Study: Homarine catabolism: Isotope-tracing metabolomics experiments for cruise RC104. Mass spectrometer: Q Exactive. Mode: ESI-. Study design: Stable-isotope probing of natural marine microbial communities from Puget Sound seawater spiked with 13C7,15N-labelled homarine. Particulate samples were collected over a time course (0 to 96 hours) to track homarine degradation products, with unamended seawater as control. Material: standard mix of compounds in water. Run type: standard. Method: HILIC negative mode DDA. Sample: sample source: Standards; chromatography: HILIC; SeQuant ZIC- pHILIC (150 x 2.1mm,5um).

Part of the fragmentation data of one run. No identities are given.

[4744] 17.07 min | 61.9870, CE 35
"mass","norm. int. %"
"61.9871","100"
"61.9952","35"
"60.9919","1"

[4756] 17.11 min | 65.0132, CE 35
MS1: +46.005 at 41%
"mass","norm. int. %"
"65.0133","100"
"64.0055","2"

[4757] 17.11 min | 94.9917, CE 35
"mass","norm. int. %"
"94.9918","100"
"76.9688","40"
"58.9707","3"

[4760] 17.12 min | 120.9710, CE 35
"mass","norm. int. %"
"94.9918","100"
"120.9712","30"
"93.0333","3"
"65.9973","1"
"65.0133","1"

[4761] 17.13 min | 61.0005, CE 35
"mass","norm. int. %"
"60.9919","100"

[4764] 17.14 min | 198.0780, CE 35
"mass","norm. int. %"
"172.9761","100"
"132.9833","80"
"171.0667","68"
"74.9925","62"
"198.0781","22"
"157.0510","22"
"156.0558","19"
"65.0133","18"
"141.0006","15"
"130.0400","13"
"75.9933","13"
"144.0556","13"
"93.0334","12"
"106.0399","10"
"90.9701","9"
"154.9591","9"
"126.1251","8"
"94.0740","8"

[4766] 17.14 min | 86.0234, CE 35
"mass","norm. int. %"
"86.0234","100"
"58.3789","8"
"60.7084","8"
"58.9062","7"
"74.5238","7"
"63.8390","7"
"70.5316","6"
"69.0299","6"

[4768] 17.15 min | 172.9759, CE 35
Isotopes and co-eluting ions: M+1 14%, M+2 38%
"mass","norm. int. %"
"154.9589","100"
"132.9832","50"
"172.9760","47"
"74.9926","26"
"90.9701","14"
"132.0557","3"
"146.0348","3"
"65.0132","3"
"94.9795","3"
"133.9841","2"
"67.0288","1"
"91.0289","1"
"119.0239","1"

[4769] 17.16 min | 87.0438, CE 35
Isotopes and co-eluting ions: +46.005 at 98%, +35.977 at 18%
"mass","norm. int. %"
"87.0439","100"
"73.8927","6"
"76.9129","6"
"64.0171","4"
"74.0218","4"

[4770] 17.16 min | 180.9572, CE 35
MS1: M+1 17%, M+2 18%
"mass","norm. int. %"
"74.9926","100"
"140.9646","42"
"158.9754","16"
"180.9572","5"
"82.0397","2"
"75.9932","2"
"154.0398","1"
"65.0815","1"
"157.9020","1"
"75.9516","1"

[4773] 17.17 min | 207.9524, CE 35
"mass","norm. int. %"
"168.9601","100"
"94.9919","50"
"134.9809","50"
"74.9926","36"
"152.9823","35"
"76.9901","17"
"195.9466","11"
"73.9474","10"
"73.9298","9"
"191.0613","9"
"196.8421","9"
"80.8953","9"
"121.0286","8"
"173.0502","8"
"114.1479","7"
"142.0620","7"
"61.9169","7"
"92.9709","7"

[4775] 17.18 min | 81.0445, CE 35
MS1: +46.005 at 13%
"mass","norm. int. %"
"81.0446","100"
"65.0133","16"
"64.0181","5"
"56.9614","1"

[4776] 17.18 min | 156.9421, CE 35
"mass","norm. int. %"
"90.9701","100"
"93.0527","25"
"130.0400","13"
"74.9926","11"
"115.0290","5"
"65.0133","5"
"92.0493","5"
"156.9433","4"
"133.9840","3"
"78.9722","2"
"79.9800","2"
"91.0288","2"
"89.0133","1"
"116.0243","1"
"134.9603","1"

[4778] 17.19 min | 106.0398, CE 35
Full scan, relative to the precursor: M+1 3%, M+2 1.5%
"mass","norm. int. %"
"106.0398","100"
"65.0133","15"
"64.0180","10"
"102.9220","1"
"59.9953","1"
"79.0290","1"

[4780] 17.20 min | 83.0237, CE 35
"mass","norm. int. %"
"83.0238","100"
"65.0133","1"

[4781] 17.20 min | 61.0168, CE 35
"mass","norm. int. %"
"60.9919","100"

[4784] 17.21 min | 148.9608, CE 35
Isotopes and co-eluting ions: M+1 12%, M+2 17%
"mass","norm. int. %"
"148.9609","100"
"74.9926","59"
"106.0399","2"
"75.9933","2"
"90.9700","2"
"57.0615","1"

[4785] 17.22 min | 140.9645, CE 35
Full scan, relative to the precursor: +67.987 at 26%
"mass","norm. int. %"
"74.9926","100"
"63.9612","5"
"75.9934","2"
"140.9645","2"
"99.0553","1"
"73.9048","1"

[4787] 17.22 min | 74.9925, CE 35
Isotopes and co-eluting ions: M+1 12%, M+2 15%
"mass","norm. int. %"
"74.9926","100"
"59.9661","1"

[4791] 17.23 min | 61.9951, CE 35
"mass","norm. int. %"
"61.9872","100"
"61.9952","36"
"60.9919","1"

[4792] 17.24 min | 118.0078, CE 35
"mass","norm. int. %"
"94.9918","100"
"100.9246","14"
"64.0181","9"
"91.0289","8"
"65.0133","8"
"118.0079","4"
"77.0133","3"
"74.0316","3"
"65.0804","3"
"58.9706","2"
"67.9936","2"
"90.9867","2"
"79.9856","2"
"94.0525","2"
"88.0622","2"

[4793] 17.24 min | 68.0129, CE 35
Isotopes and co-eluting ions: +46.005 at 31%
"mass","norm. int. %"
"68.0129","100"
"50.0024","38"
"65.9973","3"

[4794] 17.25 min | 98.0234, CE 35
"mass","norm. int. %"
"98.0235","100"
"70.0287","4"
"66.0085","3"
"55.0452","2"

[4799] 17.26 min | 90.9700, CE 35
"mass","norm. int. %"
"90.9701","100"
"74.9896","7"
"50.0024","5"
"59.9661","1"
"64.0179","1"
"51.0535","1"

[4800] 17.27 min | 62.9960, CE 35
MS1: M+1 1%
"mass","norm. int. %"
"62.9961","100"

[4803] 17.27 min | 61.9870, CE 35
"mass","norm. int. %"
"61.9872","100"
"61.9952","34"
"60.9919","1"

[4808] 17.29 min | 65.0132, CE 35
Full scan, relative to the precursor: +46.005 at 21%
"mass","norm. int. %"
"65.0133","100"
"64.0055","2"
"64.9691","1"

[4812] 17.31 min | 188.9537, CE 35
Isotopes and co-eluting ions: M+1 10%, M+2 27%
"mass","norm. int. %"
"148.9609","100"
"74.9925","20"
"188.9537","11"
"174.9403","10"
"132.9834","7"
"90.9701","7"
"147.0668","4"
"106.0399","4"
"149.9617","3"
"162.0665","3"
"65.0133","3"
"120.0557","2"
"148.0510","2"
"82.0399","2"
"105.0444","2"
"81.0445","2"
"56.9947","2"
"129.9984","1"

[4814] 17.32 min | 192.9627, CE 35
"mass","norm. int. %"
"152.9827","100"
"94.9918","89"
"192.9622","53"
"174.9640","19"
"152.9162","16"
"152.9533","12"
"74.9925","8"
"109.0394","7"
"151.0612","6"
"190.9734","6"
"148.9608","6"
"61.9870","5"
"167.1841","5"
"158.0037","5"
"52.0023","4"
"122.0702","4"
"57.9476","4"

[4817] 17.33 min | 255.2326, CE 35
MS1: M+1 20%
"mass","norm. int. %"
"255.2328","100"
"74.9925","2"
"148.9609","2"
"217.9044","2"
"241.9230","2"
"242.9219","2"
"172.9759","2"
"241.9110","1"
"241.9345","1"
"174.9402","1"
"214.9334","1"
"217.8916","1"
"236.9079","1"
"76.9902","1"
"74.0061","1"
"94.9918","1"
"192.9509","1"
"228.9325","1"

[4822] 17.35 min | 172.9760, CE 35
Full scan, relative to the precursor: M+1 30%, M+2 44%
"mass","norm. int. %"
"154.9589","100"
"132.9833","46"
"172.9761","43"
"74.9926","25"
"90.9701","13"
"132.0557","5"
"146.0351","4"
"65.0133","3"
"94.9794","2"
"146.0715","2"
"119.0240","2"
"91.0288","2"
"106.0398","2"
"67.0288","1"
"133.9841","1"
"81.0444","1"
"131.0354","1"
"85.0281","1"

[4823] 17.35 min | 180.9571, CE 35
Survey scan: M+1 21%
"mass","norm. int. %"
"74.9926","100"
"140.9646","45"
"158.9754","16"
"180.9574","5"
"75.9934","2"
"82.0399","2"
"154.0401","2"
"65.0745","1"
"73.8838","1"

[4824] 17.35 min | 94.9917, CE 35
"mass","norm. int. %"
"94.9918","100"
"76.9688","39"
"58.9707","3"

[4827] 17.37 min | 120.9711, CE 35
"mass","norm. int. %"
"94.9918","100"
"120.9712","29"
"93.0334","2"
"65.9974","1"
"58.9708","1"

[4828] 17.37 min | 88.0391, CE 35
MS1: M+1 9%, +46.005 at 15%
"mass","norm. int. %"
"88.0392","100"
"70.8136","14"
"65.0848","13"
"80.7347","13"
"53.7504","11"
"61.3322","11"
"60.8514","11"

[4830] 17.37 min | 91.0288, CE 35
"mass","norm. int. %"
"91.0289","100"
"74.9895","37"
"50.0024","27"
"64.0180","5"
"59.9661","5"

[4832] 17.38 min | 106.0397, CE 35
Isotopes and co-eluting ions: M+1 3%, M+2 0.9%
"mass","norm. int. %"
"106.0398","100"
"65.0133","15"
"64.0180","12"
"102.9220","1"
"59.9953","1"
"65.9859","1"

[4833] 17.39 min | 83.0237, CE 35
"mass","norm. int. %"
"83.0238","100"
"65.0132","1"
"73.9417","1"

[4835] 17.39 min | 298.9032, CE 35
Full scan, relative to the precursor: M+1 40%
"mass","norm. int. %"
"272.9245","100"
"206.9520","52"
"272.9482","50"
"298.9027","34"
"219.1381","25"
"246.9448","22"
"250.9653","14"
"263.9107","12"
"290.9568","11"
"74.9925","8"
"285.9066","8"
"294.9043","7"
"250.9212","6"
"73.9889","6"
"73.8744","6"
"192.9720","6"
"297.1782","6"
"73.9122","6"

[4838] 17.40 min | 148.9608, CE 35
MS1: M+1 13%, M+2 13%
"mass","norm. int. %"
"148.9609","100"
"74.9925","61"
"106.0399","3"
"75.9933","1"
"90.9700","1"
"107.0237","1"
"65.0133","1"
"122.0346","1"
"107.9528","1"
"65.9973","1"
"81.0448","1"

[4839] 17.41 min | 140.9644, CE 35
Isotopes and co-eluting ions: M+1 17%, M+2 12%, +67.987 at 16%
"mass","norm. int. %"
"74.9926","100"
"63.9612","6"
"140.9645","3"
"99.0552","2"
"114.0711","1"
"64.9244","1"
"77.0047","1"
"64.9210","1"
"114.0084","1"

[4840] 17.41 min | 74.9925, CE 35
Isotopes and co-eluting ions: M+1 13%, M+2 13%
"mass","norm. int. %"
"74.9926","100"
"59.9660","1"

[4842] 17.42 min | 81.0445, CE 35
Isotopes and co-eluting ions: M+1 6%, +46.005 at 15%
"mass","norm. int. %"
"81.0445","100"
"65.0133","15"
"64.0180","4"
"65.0521","1"

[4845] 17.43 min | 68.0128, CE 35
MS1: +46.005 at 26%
"mass","norm. int. %"
"68.0129","100"
"50.0024","31"
"65.9973","3"

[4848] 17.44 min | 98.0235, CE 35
"mass","norm. int. %"
"98.0235","100"
"89.3465","2"

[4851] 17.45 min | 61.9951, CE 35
"mass","norm. int. %"
"61.9872","100"
"61.9952","35"
"60.9919","1"

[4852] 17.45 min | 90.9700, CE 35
"mass","norm. int. %"
"90.9701","100"
"74.9895","8"
"50.0024","4"
"66.9240","1"
"50.8946","1"

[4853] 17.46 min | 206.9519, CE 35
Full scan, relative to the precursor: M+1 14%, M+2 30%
"mass","norm. int. %"
"206.9519","100"
"132.9833","7"
"74.9926","2"
"126.9039","1"
"140.9645","1"
"148.9609","1"

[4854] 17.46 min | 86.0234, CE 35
"mass","norm. int. %"
"86.0235","100"
"73.9644","7"
"64.9399","7"

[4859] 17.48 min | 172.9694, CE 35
"mass","norm. int. %"
"154.9589","100"
"132.9832","50"
"74.9926","23"
"90.9701","11"
"132.0559","3"
"94.9794","3"
"146.0350","2"
"65.0132","2"
"133.9841","2"
"91.0288","1"
"119.0240","1"
"76.9688","1"
"146.0714","1"
"106.0399","1"

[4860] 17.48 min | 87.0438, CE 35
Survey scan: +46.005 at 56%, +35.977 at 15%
"mass","norm. int. %"
"87.0439","100"
"64.8863","5"
"65.0825","4"

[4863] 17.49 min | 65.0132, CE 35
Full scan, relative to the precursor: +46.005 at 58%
"mass","norm. int. %"
"65.0133","100"
"64.0055","2"
"64.9690","1"

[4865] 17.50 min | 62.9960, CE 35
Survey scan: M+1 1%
"mass","norm. int. %"
"62.9961","100"
"60.9919","1"

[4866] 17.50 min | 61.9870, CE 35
"mass","norm. int. %"
"61.9871","100"
"61.9952","35"
"60.9919","1"

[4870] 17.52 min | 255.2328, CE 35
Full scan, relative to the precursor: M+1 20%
"mass","norm. int. %"
"255.2328","100"
"148.9608","2"
"217.0919","2"
"214.9332","2"
"172.9760","2"
"74.9925","2"
"241.9221","2"
"217.0785","2"
"236.9080","1"
"174.9400","1"
"228.9327","1"
"241.9102","1"
"241.9345","1"
"94.9917","1"
"76.9899","1"
"192.9513","1"
"236.9201","1"
"232.9434","1"

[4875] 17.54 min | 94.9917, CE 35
"mass","norm. int. %"
"94.9918","100"
"76.9688","38"
"58.9707","2"

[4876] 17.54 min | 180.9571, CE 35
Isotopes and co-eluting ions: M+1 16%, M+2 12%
"mass","norm. int. %"
"74.9925","100"
"140.9645","48"
"158.9753","15"
"180.9572","5"
"163.0287","1"
"75.9932","1"

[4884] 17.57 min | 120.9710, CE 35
"mass","norm. int. %"
"94.9918","100"
"120.9712","33"
"93.0333","3"
"65.9973","1"

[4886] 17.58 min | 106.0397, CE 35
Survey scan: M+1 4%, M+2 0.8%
"mass","norm. int. %"
"106.0398","100"
"65.0133","14"
"64.0180","12"
"79.0288","1"
"102.9223","1"
"78.0992","1"
"59.9952","1"

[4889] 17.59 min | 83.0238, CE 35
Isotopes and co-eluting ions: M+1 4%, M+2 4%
"mass","norm. int. %"
"83.0238","100"
"65.0133","1"
"65.9972","1"
"56.0004","1"

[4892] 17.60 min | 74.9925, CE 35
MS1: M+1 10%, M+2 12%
"mass","norm. int. %"
"74.9925","100"
"59.9662","1"

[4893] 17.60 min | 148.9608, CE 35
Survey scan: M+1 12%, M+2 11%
"mass","norm. int. %"
"148.9609","100"
"74.9925","55"
"106.0398","2"
"75.9933","2"
"90.9702","1"
"81.0444","1"
"73.9909","1"
"97.9147","1"
"94.0274","1"
"97.8596","1"
"70.8955","1"
"73.9483","1"

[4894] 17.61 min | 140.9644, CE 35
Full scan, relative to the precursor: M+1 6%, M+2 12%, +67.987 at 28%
"mass","norm. int. %"
"74.9926","100"
"63.9612","4"
"75.9935","2"
"140.9647","2"

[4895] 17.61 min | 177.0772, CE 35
"mass","norm. int. %"
"154.9588","100"
"136.9390","86"
"150.9586","67"
"154.9802","61"
"177.0773","33"
"150.0663","28"
"82.0399","27"
"106.0398","26"
"136.0506","18"
"74.9926","17"
"76.9901","16"
"135.0552","16"
"65.0133","15"
"135.0665","15"
"61.9873","14"
"136.9783","14"
"148.9609","11"
"108.0553","10"

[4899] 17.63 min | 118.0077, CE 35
"mass","norm. int. %"
"94.9918","100"
"91.0289","10"
"100.9247","9"
"64.0180","8"
"65.0133","7"
"77.0132","5"
"118.0078","3"
"58.9707","2"
"65.0674","2"

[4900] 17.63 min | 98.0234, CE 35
"mass","norm. int. %"
"98.0235","100"
"50.9697","3"
"64.9094","3"
"76.9100","2"

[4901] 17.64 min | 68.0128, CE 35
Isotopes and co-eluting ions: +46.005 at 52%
"mass","norm. int. %"
"68.0129","100"
"50.0024","33"
"65.9973","3"

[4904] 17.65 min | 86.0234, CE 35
"mass","norm. int. %"
"86.0235","100"
"74.3801","11"
"74.4975","11"
"74.4215","11"
"58.1035","10"
"58.3195","9"
"65.6726","9"
"74.4190","9"
"55.8824","9"
"77.8502","9"
"51.7860","9"
"57.4549","9"

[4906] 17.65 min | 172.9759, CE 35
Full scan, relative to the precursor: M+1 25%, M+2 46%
"mass","norm. int. %"
"154.9589","100"
"132.9833","48"
"172.9761","43"
"74.9926","25"
"90.9701","12"
"132.0556","5"
"146.0350","3"
"94.9794","3"
"91.0290","2"
"133.9840","2"
"119.0240","2"
"65.0133","2"
"106.0399","1"
"131.0352","1"
"105.0446","1"

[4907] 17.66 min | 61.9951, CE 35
"mass","norm. int. %"
"61.9872","100"
"61.9952","35"
"60.9919","1"

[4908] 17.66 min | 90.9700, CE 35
"mass","norm. int. %"
"90.9701","100"
"74.9895","8"
"50.0024","4"
"59.9660","1"
"62.9186","1"
"59.9636","1"

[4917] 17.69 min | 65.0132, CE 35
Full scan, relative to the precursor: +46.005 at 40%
"mass","norm. int. %"
"65.0133","100"
"64.0054","2"
"64.9690","1"

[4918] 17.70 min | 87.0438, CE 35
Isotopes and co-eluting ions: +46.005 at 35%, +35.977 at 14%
"mass","norm. int. %"
"87.0439","100"
"73.9107","5"
"73.9746","4"

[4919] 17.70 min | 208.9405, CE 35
"mass","norm. int. %"
"168.9602","100"
"208.9399","86"
"94.9918","44"
"74.9925","31"
"134.9807","28"
"152.9825","26"
"206.9522","14"
"168.9213","8"
"50.9659","7"
"190.9421","7"
"65.0369","7"
"65.0491","6"
"65.0555","6"
"73.0250","6"
